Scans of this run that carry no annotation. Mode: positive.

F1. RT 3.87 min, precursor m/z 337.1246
105.034	906
130.050	558
137.971	442
165.103	604
177.093	465
189.119	488
203.036	488
218.999	442
221.072	488
223.087	674
230.107	651
239.977	534
258.978	442
263.093	442
274.188	442
279.034	511
280.054	442
284.034	325
294.013	581
295.022	651
296.030	837
297.027	395
297.058	790
313.033	744
319.187	604
319.287	558
325.118	465
335.183	999
335.217	883

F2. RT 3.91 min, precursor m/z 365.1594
95.049	395
105.032	604
143.087	479
147.079	416
150.097	395
153.090	395
167.068	271
251.173	479
269.079	479
271.069	416
291.078	416
321.201	395
324.230	416
346.953	479
363.181	999
363.208	354

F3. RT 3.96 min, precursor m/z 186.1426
105.034	200
116.064	200
127.095	147
143.999	231
145.102	357
146.104	347
163.115	999
163.940	326
164.117	410
170.119	210
177.063	221
181.127	336
183.994	273

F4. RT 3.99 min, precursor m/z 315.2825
105.034	115
139.115	67
149.060	327
150.062	84
151.046	71
171.142	64
212.201	999
213.171	84
213.206	71
227.072	71
243.144	64
250.116	88
251.126	71
255.162	44
269.105	74
281.171	78
289.101	64
296.295	64

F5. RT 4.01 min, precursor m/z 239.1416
105.033	694
163.075	999
164.079	127

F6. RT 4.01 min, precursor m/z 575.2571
123.830	82
137.092	68
161.056	71
179.002	75
235.053	75
243.110	75
245.119	82
261.109	279
262.116	48
263.125	68
273.142	68
305.169	75
312.046	71
321.176	88
335.117	82
337.106	999
338.105	211
339.103	112
340.077	65
351.123	51
355.122	75
358.065	109
369.208	68
437.094	109
470.129	68
500.233	65
512.136	65
518.984	65
526.165	78
541.322	85
573.310	102

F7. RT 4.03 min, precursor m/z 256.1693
105.033	196
163.075	999
164.078	110
239.128	44

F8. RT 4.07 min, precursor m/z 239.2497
105.033	518
111.121	57
117.006	67
117.086	65
123.043	155
137.134	54
163.037	49
163.076	999
164.078	235
165.085	57
176.114	65
215.045	57

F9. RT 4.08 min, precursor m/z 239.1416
105.033	188
117.091	102
163.075	999
164.078	113

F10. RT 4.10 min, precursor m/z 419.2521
109.066	40
125.096	84
139.073	48
157.084	120
171.100	86
175.103	57
177.126	42
183.063	42
189.109	76
191.067	48
213.112	219
227.127	276
228.133	44
231.123	268
232.124	86
234.066	42
237.114	53
245.137	329
259.106	55
260.099	55
261.110	173
269.073	42
293.989	61
296.058	42
341.233	42
381.125	42
383.201	215
384.205	57
387.244	44
388.257	40
400.258	46
400.891	46
401.217	999
402.221	112
403.220	42
411.138	42

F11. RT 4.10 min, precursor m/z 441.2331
139.075	806
145.001	806
168.105	999
192.116	612
211.948	645
217.122	612
235.148	741
249.170	612
262.109	419
302.155	741
331.085	709
369.139	548
369.265	709
371.258	612
439.244	419

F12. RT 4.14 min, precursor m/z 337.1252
113.962	310
149.061	352
159.121	338
207.093	338
213.046	352
234.002	296
253.029	394
255.076	281
257.247	464
275.262	267
279.054	267
287.137	296
288.199	267
297.061	352
334.676	310
335.124	281
335.170	253
335.222	999

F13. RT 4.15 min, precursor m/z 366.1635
165.080	821
183.087	892
203.048	714
221.093	678
266.032	785
307.147	642
331.074	785
331.205	999
364.186	892

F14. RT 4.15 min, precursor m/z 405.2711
97.102	46
123.044	55
125.097	51
127.106	64
171.025	53
171.104	106
179.005	51
189.111	235
190.112	51
193.054	48
193.087	58
193.123	46
201.078	51
217.143	258
219.146	87
227.130	182
228.126	78
239.001	48
245.139	262
246.014	51
246.142	46
249.180	51
261.116	51
269.069	51
286.167	85
293.897	55
295.188	53
313.208	48
357.028	48
364.664	53
369.230	175
370.229	69
387.238	999
388.243	288
403.129	53
403.240	74

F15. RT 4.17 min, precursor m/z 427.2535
125.096	999
166.093	552
185.115	500
195.095	552
219.175	500
262.049	500
262.113	500
263.115	552
267.082	526
279.188	631
291.031	552
311.113	683
340.129	552
359.263	789
365.131	526
396.279	500
425.238	657

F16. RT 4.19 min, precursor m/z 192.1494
91.058	133
105.032	308
107.084	97
119.049	999
120.053	143
131.939	123
133.928	97
135.118	113
139.977	97
140.981	118
149.960	118
155.103	82
162.130	118
164.077	205
170.960	97
171.088	102
173.101	113
182.082	108

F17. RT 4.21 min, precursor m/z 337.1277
105.037	388
115.993	449
123.083	469
150.063	428
152.056	469
167.106	408
222.959	408
263.006	469
297.064	388
299.070	428
303.182	428
335.219	999

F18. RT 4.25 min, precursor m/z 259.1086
88.878	805
133.065	709
143.085	612
155.065	645
175.087	612
177.161	677
205.124	645
209.110	805
209.157	677
217.085	612
221.075	645
237.106	677
257.249	999

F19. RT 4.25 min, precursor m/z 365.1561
105.071	839
195.098	999
203.121	759
211.136	959
225.108	799
230.159	839
251.129	919
273.073	799
275.209	839
283.065	759
302.179	839
314.229	879
349.164	799
363.170	719
363.213	680

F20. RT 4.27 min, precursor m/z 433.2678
99.009	64
103.059	77
104.061	50
107.086	109
125.098	48
147.116	58
149.024	61
156.091	50
161.129	56
169.102	56
171.100	156
172.104	98
189.110	233
215.179	66
225.111	53
227.087	56
227.127	583
228.126	122
229.142	56
245.138	999
246.142	175
249.183	56
255.214	130
256.207	48
257.142	50
286.117	53
347.921	56
360.183	58
397.224	294
398.058	50
398.224	114
414.257	50
415.230	679
417.230	119
431.241	273

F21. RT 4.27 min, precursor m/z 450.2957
91.054	80
105.065	80
107.091	87
121.033	53
125.096	91
126.099	72
143.102	76
159.121	87
168.041	72
169.019	91
189.111	80
222.123	76
227.127	369
228.132	175
235.944	80
241.139	91
245.139	999
246.141	103
247.138	99
255.211	72
256.216	76
273.218	144
274.219	68
291.109	84
352.213	106
391.222	61
393.226	95
397.223	251
398.223	182
409.149	65
415.230	460
416.242	91
433.203	110
433.242	68
435.105	80
447.261	72

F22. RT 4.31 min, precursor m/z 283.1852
95.088	58
97.101	76
103.075	67
107.049	999
108.053	61
117.071	58
133.066	70
145.059	58
147.083	137
173.167	79
175.150	64
179.114	73
187.106	58
189.125	246
190.133	42
205.189	61
209.115	67
215.199	55
240.238	82
251.060	58
251.129	67
281.130	67

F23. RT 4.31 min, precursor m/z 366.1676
195.115	733
242.725	700
243.094	733
273.188	700
274.892	633
333.165	633
349.201	999
364.162	566

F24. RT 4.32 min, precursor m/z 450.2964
107.047	45
107.086	57
109.101	69
119.052	50
125.097	57
133.104	67
135.079	48
135.120	55
139.049	74
143.111	52
173.130	50
189.119	50
195.109	50
227.127	633
228.134	119
245.138	354
246.140	131
255.212	50
257.113	52
261.126	52
291.194	48
293.107	45
309.089	45
333.136	50
335.237	45
348.113	50
378.050	55
382.241	52
397.130	52
397.219	162
398.224	140
413.124	48
413.229	64
415.232	999
416.234	112
438.779	67

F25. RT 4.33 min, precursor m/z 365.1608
109.064	916
163.078	916
191.189	916
211.107	958
215.065	916
226.075	999
243.097	750
288.142	875
308.303	791
344.060	791
345.207	791
363.162	541
363.215	791

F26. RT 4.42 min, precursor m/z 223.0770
80.047	218
116.058	188
119.956	228
125.101	247
133.012	208
135.080	198
137.010	188
151.027	336
164.044	188
164.984	208
177.081	188
178.120	218
179.143	208
180.979	158
190.999	277
192.980	198
196.969	208
205.094	198
207.034	999
207.108	139
207.139	148
208.032	564
208.785	228
209.010	415
214.988	208
219.094	168

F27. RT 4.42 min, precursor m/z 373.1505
132.057	260
137.024	323
141.068	302
153.017	604
163.075	271
165.053	239
182.022	250
185.021	250
214.063	250
221.066	260
233.133	250
238.063	364
239.183	260
241.091	239
267.068	458
268.087	250
271.053	291
282.049	375
284.039	250
295.058	291
299.056	718
300.059	260
300.971	260
313.068	343
314.076	312
315.088	479
323.052	271
326.044	271
327.050	593
339.083	364
341.071	552
341.104	302
343.081	999
353.162	250
357.087	312
358.103	364

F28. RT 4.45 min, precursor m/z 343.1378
105.034	414
107.026	185
123.081	150
125.023	136
125.094	164
135.120	136
153.018	364
153.090	164
154.096	157
155.112	136
158.057	143
163.076	999
164.080	200
167.068	136
175.071	143
180.955	164
181.010	285
191.136	136
195.132	157
201.084	136
211.105	143
211.133	150
214.065	171
223.107	164
230.077	157
237.148	143
243.057	271
258.080	143
260.115	278
262.059	143
263.219	193
285.074	207
291.187	450
313.075	442
327.161	143
329.142	157

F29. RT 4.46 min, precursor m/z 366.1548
150.941	999
166.006	749
196.041	714
225.126	749
233.070	821
235.062	785
275.157	856
335.230	821
350.224	714

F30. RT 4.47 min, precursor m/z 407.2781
101.055	317
109.101	301
139.050	999
144.076	349
171.103	349
251.156	254
272.072	301
324.190	333
368.910	349
383.236	301
389.249	301
405.185	270
405.235	270

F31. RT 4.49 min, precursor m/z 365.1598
149.058	714
159.094	678
209.109	750
222.042	714
243.103	999
289.178	785
290.254	785
301.126	856
305.162	678
307.113	714
343.879	678
362.439	714
363.177	750
363.213	535

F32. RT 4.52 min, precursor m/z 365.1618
98.971	799
107.084	919
109.977	799
116.100	759
123.044	999
165.057	959
175.055	839
205.118	799
207.142	839
243.134	799
266.996	919
272.098	999
288.114	799
289.145	959
333.132	839
340.165	839
363.170	799
363.212	759

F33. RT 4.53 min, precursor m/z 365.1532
127.054	666
173.122	636
205.087	636
223.096	878
243.096	999
244.103	636
265.054	575
278.942	666
284.180	666
299.156	605
305.211	575
327.694	636
329.185	545
348.243	575
349.097	666
363.186	454
363.220	666

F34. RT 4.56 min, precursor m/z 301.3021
107.047	53
110.100	62
148.084	76
151.112	76
169.076	56
173.130	56
178.072	67
240.232	999
241.179	59
241.235	145
242.241	50
254.242	62
258.250	56
260.059	62
285.166	59

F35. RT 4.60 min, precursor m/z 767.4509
240.233	167
241.236	56
262.214	53
307.271	88
343.298	64
365.136	112
365.277	999
366.282	350
367.139	63
367.277	135
423.259	40
425.123	56
708.575	45
723.545	47
726.412	43

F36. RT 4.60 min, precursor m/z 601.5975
124.080	105
125.092	74
183.169	74
237.148	54
240.232	645
241.233	105
261.106	51
279.088	88
301.229	67
301.286	999
302.283	324
307.274	61
348.184	67
365.135	105
365.277	253
366.280	74
439.141	67
452.223	67
519.373	78
549.265	64
569.295	71
571.868	78
599.532	81

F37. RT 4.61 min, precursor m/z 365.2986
123.048	122
126.052	251
127.043	142
137.096	161
184.148	148
236.141	155
240.230	999
240.278	142
241.227	135
248.138	174
262.212	400
263.218	97
297.191	110
307.274	677
308.275	200
321.292	103
338.257	122
356.768	129
362.261	129
362.771	148
363.219	90
363.270	110
363.772	142

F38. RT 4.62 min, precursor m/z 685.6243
91.056	90
99.042	75
113.064	75
123.119	71
141.092	71
168.113	71
215.103	75
216.101	90
221.140	79
231.055	71
235.132	97
240.232	999
241.236	202
248.148	86
266.168	82
339.136	79
340.184	79
343.153	79
343.295	629
344.298	153
349.168	75
353.105	75
357.246	79
390.722	112
433.274	86
447.110	112
452.761	97
485.294	90
489.974	86
493.797	75
495.181	79
540.351	79
541.914	82
567.294	75
624.403	75
624.482	75

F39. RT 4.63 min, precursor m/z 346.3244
123.119	43
240.232	441
241.235	999
242.238	95
343.294	74
344.298	460

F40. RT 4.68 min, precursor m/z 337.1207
134.991	428
219.918	339
229.077	339
235.092	357
246.157	357
273.191	374
314.181	357
335.187	481
335.218	999

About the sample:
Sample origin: Homo sapiens
Instrument: maXis
Material: skin swab
Dataset: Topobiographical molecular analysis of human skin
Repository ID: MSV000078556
